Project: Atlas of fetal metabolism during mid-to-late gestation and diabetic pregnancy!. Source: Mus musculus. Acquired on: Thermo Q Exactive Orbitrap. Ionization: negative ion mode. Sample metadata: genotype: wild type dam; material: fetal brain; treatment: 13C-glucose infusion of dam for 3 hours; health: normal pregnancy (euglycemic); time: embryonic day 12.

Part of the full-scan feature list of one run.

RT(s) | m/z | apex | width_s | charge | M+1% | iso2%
391 | 192.9868 | 1.1e5 | 19 | - | - | -
391 | 214.9543 | 9.5e4 | 16 | - | - | -
391 | 206.7874 | 4.6e4 | 16 | - | - | -
391 | 335.0405 | 4.6e4 | 16 | - | - | -
391 | 308.9935 | 4.3e4 | 26 | - | - | -
391 | 194.0936 | 4.0e4 | 13 | - | - | -
391 | 316.9792 | 3.9e4 | 23 | - | - | -
391 | 359.0461 | 3.9e4 | 20 | - | - | -
391 | 303.0002 | 3.7e4 | 13 | - | - | -
391 | 419.0892 | 3.7e4 | 13 | - | - | -
391 | 211.0819 | 3.6e4 | 23 | - | - | -
391 | 307.0653 | 3.3e4 | 19 | - | - | -
391 | 204.7899 | 3.3e4 | 13 | - | - | -
391 | 138.8737 | 3.2e4 | 13 | - | - | -
391 | 194.9837 | 3.2e4 | 13 | - | - | -
391 | 178.0703 | 2.8e4 | 29 | - | - | -
391 | 209.0685 | 2.7e4 | 13 | - | - | -
391 | 301.0760 | 2.4e4 | 16 | - | - | -
391 | 256.0581 | 2.3e4 | 16 | - | - | -
391 | 252.0529 | 2.3e4 | 13 | - | - | -
391 | 205.0360 | 1.9e4 | 13 | - | - | -
394 | 94.9234 | 1.8e5 | 19 | - | - | -
394 | 317.9999 | 1.1e5 | 20 | - | - | -
394 | 316.0020 | 1.1e5 | 20 | - | - | -
394 | 174.0391 | 8.6e4 | 32 | - | - | -
394 | 96.9571 | 7.1e4 | 20 | - | - | -
394 | 260.9789 | 6.4e4 | 20 | - | - | -
394 | 254.0318 | 5.6e4 | 13 | - | - | -
394 | 334.9898 | 5.3e4 | 23 | - | - | -
394 | 258.9811 | 5.0e4 | 20 | - | - | -
394 | 282.1180 | 4.7e4 | 26 | - | - | -
394 | 166.8313 | 4.4e4 | 16 | - | - | -
394 | 159.5407 | 4.2e4 | 20 | - | - | -
394 | 218.0417 | 3.7e4 | 23 | - | - | -
394 | 200.0546 | 3.5e4 | 23 | - | - | -
394 | 220.9361 | 3.3e4 | 19 | - | - | -
394 | 357.0655 | 3.2e4 | 29 | - | - | -
394 | 136.8758 | 3.1e4 | 13 | - | - | -
394 | 98.9543 | 2.9e4 | 13 | - | - | -
394 | 127.0243 | 2.4e4 | 19 | - | - | -
394 | 191.0271 | 1.6e4 | 16 | - | - | -
398 | 189.0024 | 2.1e5 | 26 | - | - | -
398 | 92.9263 | 2.1e5 | 19 | - | - | -
398 | 206.0289 | 1.1e5 | 39 | - | - | -
398 | 210.9811 | 1.1e5 | 36 | - | - | -
398 | 228.0075 | 1.1e5 | 29 | - | - | -
398 | 304.0144 | 8.7e4 | 23 | - | - | -
398 | 196.0633 | 8.6e4 | 26 | - | - | -
398 | 221.0512 | 7.0e4 | 35 | - | - | -
398 | 97.9714 | 7.0e4 | 26 | - | - | -
398 | 306.0113 | 6.6e4 | 23 | - | - | -
398 | 330.9170 | 6.1e4 | 13 | - | - | -
398 | 158.8449 | 6.0e4 | 19 | - | - | -
398 | 96.9787 | 5.7e4 | 23 | - | - | -
398 | 96.9713 | 5.4e4 | 16 | - | - | -
398 | 96.9427 | 5.2e4 | 13 | - | - | -
398 | 152.8818 | 5.1e4 | 19 | - | - | -
398 | 218.9392 | 4.9e4 | 19 | - | - | -
398 | 342.0723 | 4.9e4 | 19 | - | - | -
398 | 150.8848 | 4.8e4 | 16 | - | - | -
398 | 312.9067 | 4.7e4 | 16 | - | - | -
398 | 96.9708 | 4.5e4 | 20 | - | - | -
398 | 327.0849 | 3.8e4 | 42 | - | - | -
398 | 273.0998 | 3.8e4 | 16 | - | - | -
398 | 170.8316 | 3.5e4 | 26 | - | - | -
398 | 245.0056 | 3.5e4 | 29 | - | - | -
398 | 130.9554 | 3.3e4 | 13 | - | - | -
398 | 96.9204 | 3.0e4 | 19 | - | - | -
398 | 74.9603 | 2.8e4 | 26 | - | - | -
398 | 139.9827 | 2.7e4 | 20 | - | - | -
398 | 96.9723 | 2.7e4 | 13 | - | - | -
398 | 203.0545 | 2.6e4 | 32 | - | - | -
398 | 271.9587 | 2.6e4 | 16 | - | - | -
398 | 314.9038 | 2.6e4 | 13 | - | - | -
398 | 403.5532 | 2.5e4 | 13 | - | - | -
398 | 196.0382 | 2.4e4 | 16 | - | - | -
398 | 428.1020 | 2.4e4 | 23 | - | - | -
398 | 290.9893 | 1.7e4 | 16 | - | - | -
401 | 161.0074 | 2.0e5 | 32 | - | - | -
401 | 280.1023 | 1.9e5 | 23 | 1 | 32 | 18
401 | 260.9965 | 1.1e5 | 16 | - | - | -
401 | 262.9946 | 1.1e5 | 16 | - | - | -
401 | 256.1120 | 9.4e4 | 19 | - | - | -
401 | 253.1019 | 8.6e4 | 20 | - | - | -
401 | 251.0951 | 8.3e4 | 23 | - | - | -
401 | 132.8661 | 7.9e4 | 39 | - | - | -
401 | 325.0928 | 7.8e4 | 19 | - | - | -
401 | 286.1224 | 7.0e4 | 20 | - | - | -
401 | 201.8004 | 7.0e4 | 23 | - | - | -
401 | 252.0985 | 6.6e4 | 16 | - | - | -
401 | 286.0686 | 5.9e4 | 16 | - | - | -
401 | 285.5349 | 5.0e4 | 23 | - | - | -
401 | 317.1070 | 4.8e4 | 16 | - | - | -
401 | 134.8632 | 4.8e4 | 36 | - | - | -
401 | 96.9581 | 4.7e4 | 16 | - | - | -
401 | 294.9919 | 4.5e4 | 42 | - | - | -
401 | 96.9647 | 4.5e4 | 19 | - | - | -
401 | 254.8806 | 4.3e4 | 23 | - | - | -
401 | 358.1240 | 3.7e4 | 33 | - | - | -
401 | 216.9919 | 3.7e4 | 26 | - | - | -
401 | 347.1012 | 3.6e4 | 19 | - | - | -
401 | 146.0157 | 3.5e4 | 29 | - | - | -
401 | 168.8346 | 3.2e4 | 13 | - | - | -
401 | 348.0852 | 3.0e4 | 16 | - | - | -
401 | 269.9605 | 3.0e4 | 23 | - | - | -
401 | 269.0139 | 3.0e4 | 16 | - | - | -
401 | 259.0577 | 2.8e4 | 16 | - | - | -
401 | 148.0315 | 2.6e4 | 105 | - | - | -
401 | 209.9325 | 2.6e4 | 20 | - | - | -
401 | 417.1773 | 2.5e4 | 16 | - | - | -
401 | 289.0686 | 2.5e4 | 16 | - | - | -
401 | 201.0155 | 2.3e4 | 23 | - | - | -
401 | 136.8612 | 2.3e4 | 26 | - | - | -
401 | 361.9724 | 2.2e4 | 13 | - | - | -
401 | 288.9915 | 2.1e4 | 16 | - | - | -
401 | 330.0593 | 1.9e4 | 16 | - | - | -
401 | 172.8285 | 1.9e4 | 13 | - | - | -
404 | 299.9911 | 1.6e5 | 20 | - | - | -
404 | 223.0669 | 1.6e5 | 20 | - | - | -
404 | 134.8929 | 1.5e5 | 26 | - | - | -
404 | 290.0869 | 1.2e5 | 20 | - | - | -
404 | 326.0630 | 9.4e4 | 20 | - | - | -
404 | 176.0548 | 8.6e4 | 23 | - | - | -
404 | 383.0447 | 8.6e4 | 35 | - | - | -
404 | 131.0445 | 7.3e4 | 23 | - | - | -
404 | 301.9880 | 7.1e4 | 13 | - | - | -
404 | 418.1100 | 6.5e4 | 23 | - | - | -
404 | 225.0639 | 5.7e4 | 20 | - | - | -
404 | 346.0056 | 5.3e4 | 16 | - | - | -
404 | 453.1196 | 4.7e4 | 16 | - | - | -
404 | 252.8826 | 4.4e4 | 19 | - | - | -
404 | 286.9106 | 4.1e4 | 20 | - | - | -
404 | 332.0734 | 3.9e4 | 16 | - | - | -
404 | 220.0567 | 3.6e4 | 13 | - | - | -
404 | 185.0107 | 3.1e4 | 13 | - | - | -
404 | 132.0649 | 3.1e4 | 16 | - | - | -
404 | 180.9895 | 3.0e4 | 29 | - | - | -
404 | 285.0442 | 2.3e4 | 13 | - | - | -
404 | 373.0970 | 2.1e4 | 13 | - | - | -
404 | 116.9268 | 1.9e4 | 20 | - | - | -
407 | 176.0079 | 1.4e5 | 13 | - | - | -
407 | 170.9952 | 1.4e5 | 32 | - | - | -
407 | 189.0864 | 1.3e5 | 20 | - | - | -
407 | 210.9300 | 1.1e5 | 26 | - | - | -
407 | 144.0046 | 1.1e5 | 35 | - | - | -
407 | 214.9948 | 8.5e4 | 29 | - | - | -
407 | 216.0496 | 7.7e4 | 23 | - | - | -
407 | 253.0083 | 7.4e4 | 13 | - | - | -
407 | 321.0476 | 6.1e4 | 20 | - | - | -
407 | 247.0390 | 6.0e4 | 29 | - | - | -
407 | 187.0901 | 5.1e4 | 20 | - | - | -
407 | 263.0872 | 5.0e4 | 16 | - | - | -
407 | 228.0264 | 4.6e4 | 13 | - | - | -
407 | 244.0216 | 4.3e4 | 26 | - | - | -
407 | 224.0113 | 3.5e4 | 20 | - | - | -
407 | 249.0554 | 2.9e4 | 32 | - | - | -
407 | 216.0286 | 2.9e4 | 23 | - | - | -
407 | 210.0321 | 2.7e4 | 26 | - | - | -
407 | 139.0052 | 2.0e4 | 13 | - | - | -
407 | 127.9972 | 1.8e4 | 23 | - | - | -
407 | 288.9075 | 1.7e4 | 13 | - | - | -
411 | 193.0118 | 1.4e5 | 16 | - | - | -
411 | 385.1138 | 1.4e5 | 16 | - | - | -
411 | 195.0804 | 1.3e5 | 16 | - | - | -
411 | 377.1282 | 7.3e4 | 13 | - | - | -
411 | 369.0142 | 6.7e4 | 13 | - | - | -
411 | 322.0934 | 6.2e4 | 19 | - | - | -
411 | 395.0105 | 5.4e4 | 13 | - | - | -
411 | 229.0815 | 5.1e4 | 38 | - | - | -
411 | 74.0231 | 5.0e4 | 26 | - | - | -
411 | 300.1283 | 4.8e4 | 13 | - | - | -
411 | 320.9996 | 4.8e4 | 13 | - | - | -
411 | 72.0075 | 4.7e4 | 23 | - | - | -
411 | 339.0723 | 4.5e4 | 20 | - | - | -
411 | 319.0018 | 4.5e4 | 16 | - | - | -
411 | 182.0206 | 4.3e4 | 19 | - | - | -
411 | 274.1760 | 4.3e4 | 16 | - | - | -
411 | 112.9593 | 4.3e4 | 309 | - | - | -
411 | 384.1175 | 4.1e4 | 13 | - | - | -
411 | 375.1129 | 4.1e4 | 26 | - | - | -
411 | 331.0700 | 3.9e4 | 19 | - | - | -
411 | 143.5547 | 3.3e4 | 16 | - | - | -
411 | 344.0904 | 2.8e4 | 20 | - | - | -
411 | 214.0704 | 2.0e4 | 13 | - | - | -
411 | 202.0818 | 1.8e4 | 13 | - | - | -
414 | 181.9643 | 2.1e5 | 13 | - | - | -
414 | 399.0928 | 1.9e5 | 16 | - | - | -
414 | 299.0231 | 1.7e5 | 23 | - | - | -
414 | 377.0001 | 8.9e4 | 16 | - | - | -
414 | 381.0705 | 8.2e4 | 23 | - | - | -
414 | 310.0765 | 8.1e4 | 19 | - | - | -
414 | 177.0388 | 6.3e4 | 23 | - | - | -
414 | 201.0695 | 6.2e4 | 23 | - | - | -
414 | 431.1019 | 5.7e4 | 19 | - | - | -
414 | 398.0966 | 5.6e4 | 16 | - | - | -
414 | 256.0483 | 5.4e4 | 38 | - | - | -
414 | 198.0596 | 4.0e4 | 29 | - | - | -
414 | 376.0645 | 4.0e4 | 16 | - | - | -
414 | 118.0356 | 3.1e4 | 19 | - | - | -
414 | 179.0179 | 2.8e4 | 23 | - | - | -
